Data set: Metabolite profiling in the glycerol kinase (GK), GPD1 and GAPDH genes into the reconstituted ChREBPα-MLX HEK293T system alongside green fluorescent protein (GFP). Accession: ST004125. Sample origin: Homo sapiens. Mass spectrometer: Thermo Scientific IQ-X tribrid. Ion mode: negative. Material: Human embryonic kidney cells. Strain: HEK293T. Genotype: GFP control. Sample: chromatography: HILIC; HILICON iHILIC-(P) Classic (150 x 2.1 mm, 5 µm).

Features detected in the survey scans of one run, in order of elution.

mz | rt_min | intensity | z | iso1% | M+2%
172.958 | 17.69 | 1.0e5 | - | - | -
194.906 | 17.69 | 5.6e4 | - | - | -
157.062 | 17.69 | 3.4e4 | - | - | -
270.812 | 17.69 | 3.2e4 | - | - | -
86.025 | 17.69 | 2.2e4 | - | - | -
170.997 | 17.69 | 1.9e4 | - | - | -
126.905 | 17.71 | 5.0e4 | - | - | -
130.051 | 17.71 | 2.4e4 | - | - | -
178.840 | 17.71 | 1.5e4 | - | - | -
109.041 | 17.74 | 2.0e4 | - | - | -
90.028 | 17.77 | 8.0e4 | - | - | -
102.019 | 17.77 | 5.1e4 | - | - | -
91.022 | 17.77 | 2.7e4 | - | - | -
134.894 | 17.77 | 2.0e4 | - | - | -
134.047 | 17.80 | 1.3e5 | - | - | -
87.009 | 17.80 | 6.6e4 | - | - | -
90.971 | 17.80 | 2.8e4 | - | - | -
135.045 | 17.85 | 2.3e4 | 1 | 14 | -
208.934 | 17.85 | 1.5e4 | - | - | -
293.175 | 17.85 | 1.4e4 | - | - | -
237.124 | 17.88 | 6.4e4 | - | - | -
95.980 | 17.88 | 6.0e4 | - | - | -
126.031 | 17.88 | 5.1e4 | - | - | -
169.098 | 17.88 | 4.7e4 | - | - | -
309.170 | 17.88 | 1.5e4 | 1 | 24 | -
327.181 | 17.88 | 1.4e4 | - | - | -
96.970 | 17.90 | 2.0e5 | - | - | -
80.965 | 17.90 | 7.3e4 | - | - | -
165.019 | 17.90 | 4.9e4 | - | - | -
87.045 | 17.90 | 2.1e4 | - | - | -
129.056 | 17.90 | 2.1e4 | - | - | -
95.986 | 17.90 | 1.9e4 | - | - | -
121.029 | 17.93 | 6.7e4 | - | - | -
98.967 | 17.93 | 6.4e4 | - | - | -
161.045 | 17.93 | 3.5e4 | - | - | -
140.996 | 17.93 | 3.3e4 | - | - | -
178.843 | 17.93 | 2.5e4 | - | - | -
308.186 | 17.93 | 1.8e4 | - | - | -
112.985 | 17.96 | 1.1e5 | - | - | -
96.977 | 17.96 | 3.8e4 | - | - | -
142.051 | 17.96 | 3.7e4 | - | - | -
127.015 | 17.96 | 3.7e4 | - | - | -
239.140 | 17.96 | 3.5e4 | 1 | 16 | -
116.035 | 17.96 | 2.9e4 | - | - | -
89.028 | 17.96 | 2.7e4 | - | - | -
154.947 | 17.96 | 2.6e4 | - | - | -
113.024 | 17.96 | 2.0e4 | - | - | -
89.027 | 17.99 | 5.3e4 | - | - | -
102.019 | 17.99 | 4.4e4 | - | - | -
85.029 | 17.99 | 2.4e4 | - | - | -
117.019 | 17.99 | 2.4e4 | - | - | -
147.030 | 17.99 | 2.3e4 | - | - | -
110.025 | 17.99 | 2.1e4 | - | - | -
